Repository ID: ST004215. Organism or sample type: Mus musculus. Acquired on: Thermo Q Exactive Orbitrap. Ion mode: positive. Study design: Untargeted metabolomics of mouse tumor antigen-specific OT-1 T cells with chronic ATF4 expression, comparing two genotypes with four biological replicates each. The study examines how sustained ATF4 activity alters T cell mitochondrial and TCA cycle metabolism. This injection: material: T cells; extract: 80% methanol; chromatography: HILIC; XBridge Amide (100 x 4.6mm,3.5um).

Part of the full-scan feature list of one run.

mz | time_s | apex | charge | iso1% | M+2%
177.0059 | 362 | 4.7e4 | - | - | -
199.0009 | 362 | 4.0e4 | - | - | -
170.8541 | 362 | 3.8e4 | - | - | -
300.9456 | 362 | 3.4e4 | - | - | -
78.9556 | 362 | 3.2e4 | - | - | -
127.1231 | 362 | 3.0e4 | - | - | -
224.0876 | 362 | 2.4e4 | - | - | -
214.1910 | 364 | 2.6e5 | - | - | -
138.9382 | 364 | 1.6e5 | - | - | -
210.1346 | 364 | 1.5e5 | 1 | 14 | -
158.1650 | 364 | 1.2e5 | - | - | -
195.1854 | 364 | 7.9e4 | - | - | -
225.0716 | 364 | 7.9e4 | - | - | -
200.0227 | 364 | 7.7e4 | - | - | -
122.9641 | 364 | 5.1e4 | - | - | -
166.0513 | 364 | 5.0e4 | - | - | -
250.2274 | 364 | 4.4e4 | - | - | -
94.9296 | 364 | 4.1e4 | - | - | -
147.1620 | 364 | 4.0e4 | - | - | -
183.1238 | 364 | 3.9e4 | - | - | -
228.1954 | 364 | 3.6e4 | - | - | -
395.4097 | 364 | 3.6e4 | - | - | -
160.9013 | 364 | 2.6e4 | - | - | -
144.9271 | 364 | 2.4e4 | - | - | -
228.8126 | 364 | 1.9e4 | - | - | -
181.0282 | 366 | 5.3e5 | 1 | 8 | -
165.0507 | 366 | 4.2e5 | 1 | 4 | 15
434.3118 | 366 | 3.0e5 | 1 | 26 | -
104.9923 | 366 | 2.9e5 | - | - | -
112.8956 | 366 | 2.5e5 | - | - | -
202.9690 | 366 | 1.7e5 | - | - | -
146.0186 | 366 | 1.2e5 | - | - | -
197.1031 | 366 | 1.0e5 | - | - | -
176.1391 | 366 | 8.8e4 | - | - | -
186.9951 | 366 | 5.8e4 | - | - | -
222.0050 | 366 | 5.1e4 | - | - | -
237.9785 | 366 | 4.5e4 | - | - | -
183.0612 | 366 | 4.2e4 | - | - | -
210.1122 | 366 | 4.2e4 | - | - | -
172.8512 | 366 | 2.9e4 | - | - | -
206.0272 | 366 | 2.6e4 | - | - | -
130.0974 | 366 | 2.6e4 | - | - | -
191.1539 | 366 | 1.9e4 | - | - | -
170.0922 | 367 | 3.7e5 | 1 | 7 | -
218.1747 | 367 | 3.4e5 | 1 | 11 | -
378.3331 | 367 | 2.9e5 | 1 | 18 | -
96.9217 | 367 | 1.4e5 | - | - | -
241.0492 | 367 | 1.2e5 | 1 | 10 | -
206.0772 | 367 | 1.2e5 | - | - | -
231.1429 | 367 | 8.4e4 | - | - | -
132.0844 | 367 | 6.1e4 | - | - | -
196.1693 | 367 | 5.2e4 | - | - | -
134.1174 | 367 | 3.8e4 | - | - | -
198.7105 | 367 | 3.7e4 | - | - | -
184.0453 | 367 | 3.5e4 | - | - | -
80.9478 | 367 | 3.3e4 | - | - | -
187.1439 | 367 | 3.2e4 | - | - | -
213.1130 | 367 | 3.1e4 | - | - | -
161.0318 | 367 | 3.0e4 | - | - | -
199.0388 | 367 | 2.5e4 | - | - | -
208.0747 | 367 | 2.3e4 | - | - | -
121.0395 | 369 | 1.7e5 | - | - | -
255.2426 | 369 | 6.8e4 | - | - | -
360.2009 | 369 | 6.6e4 | - | - | -
283.2375 | 369 | 5.8e4 | - | - | -
184.1078 | 369 | 5.3e4 | - | - | -
231.1237 | 369 | 5.1e4 | - | - | -
190.0972 | 369 | 4.2e4 | - | - | -
98.9187 | 369 | 3.9e4 | - | - | -
541.3473 | 369 | 2.6e4 | - | - | -
163.0863 | 369 | 2.3e4 | - | - | -
74.0964 | 371 | 4.8e5 | 1 | 5 | -
792.4948 | 371 | 8.0e4 | 2 | 84 | -
155.1541 | 371 | 6.0e4 | - | - | -
166.0934 | 371 | 3.0e4 | - | - | -
265.1786 | 371 | 2.3e4 | - | - | -
285.2164 | 371 | 1.8e4 | - | - | -
200.1643 | 372 | 5.2e5 | 1 | 10 | -
156.1381 | 372 | 9.6e4 | - | - | -
132.1182 | 372 | 6.4e4 | - | - | -
158.1538 | 372 | 4.3e4 | - | - | -
171.1397 | 372 | 3.2e4 | - | - | -
484.1849 | 372 | 2.8e4 | - | - | -
382.3420 | 372 | 2.3e4 | - | - | -
132.0968 | 374 | 2.5e5 | - | - | -
118.0819 | 374 | 5.9e4 | - | - | -
253.2270 | 374 | 4.9e4 | - | - | -
267.2063 | 374 | 4.1e4 | - | - | -
166.0791 | 374 | 3.6e4 | - | - | -
124.0758 | 374 | 2.4e4 | - | - | -
253.1906 | 374 | 2.3e4 | - | - | -
174.1486 | 376 | 2.4e5 | - | - | -
260.1853 | 376 | 7.6e4 | - | - | -
239.1749 | 376 | 3.7e4 | - | - | -
84.0572 | 376 | 3.4e4 | - | - | -
175.1310 | 376 | 2.1e4 | - | - | -
195.1490 | 376 | 1.9e4 | - | - | -
178.1224 | 378 | 1.4e5 | 1 | 15 | -
200.1753 | 378 | 6.3e4 | - | - | -
115.1229 | 378 | 6.0e4 | - | - | -
172.1461 | 378 | 5.2e4 | - | - | -
261.1959 | 378 | 3.9e4 | - | - | -
241.2271 | 378 | 3.7e4 | - | - | -
274.2009 | 378 | 3.5e4 | - | - | -
164.1280 | 378 | 3.0e4 | - | - | -
188.1390 | 378 | 2.4e4 | - | - | -
142.1224 | 378 | 1.8e4 | - | - | -
74.0964 | 379 | 4.4e5 | - | - | -
171.1427 | 379 | 5.6e4 | - | - | -
136.1120 | 379 | 1.9e4 | - | - | -
168.0906 | 379 | 1.8e4 | - | - | -
132.1186 | 381 | 5.8e4 | - | - | -
196.0066 | 381 | 4.2e4 | - | - | -
166.0803 | 381 | 3.6e4 | - | - | -
357.3107 | 381 | 2.6e4 | - | - | -
132.0972 | 383 | 2.1e5 | - | - | -
118.0822 | 383 | 5.1e4 | - | - | -
153.1383 | 383 | 4.7e4 | - | - | -
156.9838 | 383 | 2.0e4 | - | - | -
183.1490 | 383 | 1.9e4 | - | - | -
216.1225 | 383 | 1.8e4 | - | - | -
83.0629 | 385 | 4.3e4 | - | - | -
269.2221 | 385 | 1.9e4 | - | - | -
142.1589 | 386 | 3.3e5 | 1 | 10 | -
154.1224 | 386 | 7.2e4 | - | - | -
198.0103 | 386 | 7.0e4 | - | - | -
132.1114 | 386 | 4.6e4 | - | - | -
227.1751 | 386 | 2.3e4 | - | - | -
175.1228 | 386 | 2.0e4 | - | - | -
132.0968 | 388 | 2.3e5 | - | - | -
194.0095 | 388 | 5.2e4 | - | - | -
220.1328 | 388 | 3.2e4 | - | - | -
200.1279 | 388 | 3.0e4 | - | - | -
192.0686 | 388 | 2.0e4 | - | - | -
152.1432 | 388 | 1.8e4 | - | - | -
123.0917 | 390 | 2.9e4 | - | - | -
159.0996 | 390 | 1.9e4 | - | - | -
198.1235 | 390 | 1.9e4 | - | - | -
300.2773 | 391 | 4.1e5 | - | - | -
404.2061 | 391 | 1.7e5 | - | - | -
599.5475 | 391 | 1.2e5 | - | - | -
211.9840 | 391 | 4.0e4 | - | - | -
151.0711 | 391 | 3.1e4 | - | - | -
168.9605 | 391 | 2.0e4 | - | - | -
170.0809 | 391 | 1.9e4 | - | - | -
150.1277 | 393 | 7.8e4 | - | - | -
209.9870 | 393 | 5.7e4 | - | - | -
720.0167 | 393 | 2.9e4 | - | - | -
146.1173 | 393 | 2.6e4 | - | - | -
739.9847 | 393 | 2.4e4 | - | - | -
722.0136 | 393 | 1.9e4 | - | - | -
269.1069 | 395 | 3.0e4 | - | - | -
408.8157 | 398 | 4.7e4 | - | - | -
105.0901 | 398 | 2.2e4 | - | - | -
160.1160 | 398 | 2.0e4 | - | - | -
234.1485 | 400 | 1.1e5 | - | - | -
245.1856 | 400 | 3.1e4 | - | - | -
129.0739 | 400 | 2.7e4 | - | - | -
231.1699 | 402 | 1.6e5 | - | - | -
118.0821 | 402 | 5.0e4 | - | - | -
166.0792 | 402 | 4.3e4 | - | - | -
88.0636 | 402 | 3.8e4 | - | - | -
148.0424 | 402 | 3.2e4 | - | - | -
228.1422 | 402 | 2.5e4 | - | - | -
174.1317 | 403 | 4.0e4 | - | - | -
244.1904 | 403 | 2.3e4 | - | - | -
148.0797 | 403 | 1.9e4 | - | - | -
236.1390 | 403 | 1.8e4 | - | - | -
376.2587 | 405 | 2.7e5 | - | - | -
139.1229 | 405 | 8.7e4 | - | - | -
71.0371 | 405 | 3.6e4 | - | - | -
341.0447 | 405 | 3.2e4 | - | - | -
869.0768 | 405 | 2.6e4 | - | - | -
874.0710 | 407 | 1.5e5 | 1 | 86 | -
605.0625 | 407 | 1.3e5 | - | - | -
606.0613 | 407 | 1.3e5 | - | - | -
391.0530 | 407 | 1.0e5 | - | - | -
733.9946 | 407 | 1.0e5 | - | - | -
871.0755 | 407 | 8.7e4 | - | - | -
877.0665 | 407 | 6.5e4 | 1 | 50 | -
658.0648 | 407 | 6.1e4 | - | - | -
418.5530 | 407 | 5.2e4 | - | - | -
737.9889 | 407 | 5.2e4 | - | - | -
603.0652 | 407 | 5.1e4 | - | - | -
289.0407 | 407 | 4.7e4 | - | - | -
237.1231 | 407 | 3.7e4 | - | - | -
344.0406 | 407 | 3.7e4 | - | - | -
279.1700 | 407 | 2.5e4 | - | - | -
284.1602 | 407 | 2.4e4 | - | - | -
707.0740 | 409 | 5.1e5 | 1 | 7 | -
446.0533 | 409 | 2.9e5 | - | - | -
444.0561 | 409 | 2.4e5 | 1 | 22 | -
554.0562 | 409 | 2.1e5 | - | - | -
499.0563 | 409 | 2.0e5 | - | - | -
607.0592 | 409 | 1.4e5 | 1 | 53 | 57
872.0737 | 409 | 1.3e5 | - | - | -
79.2273 | 409 | 1.1e5 | - | - | -
731.9976 | 409 | 9.0e4 | - | - | -
556.0538 | 409 | 8.8e4 | 1 | 44 | -
442.0592 | 409 | 8.4e4 | - | - | -
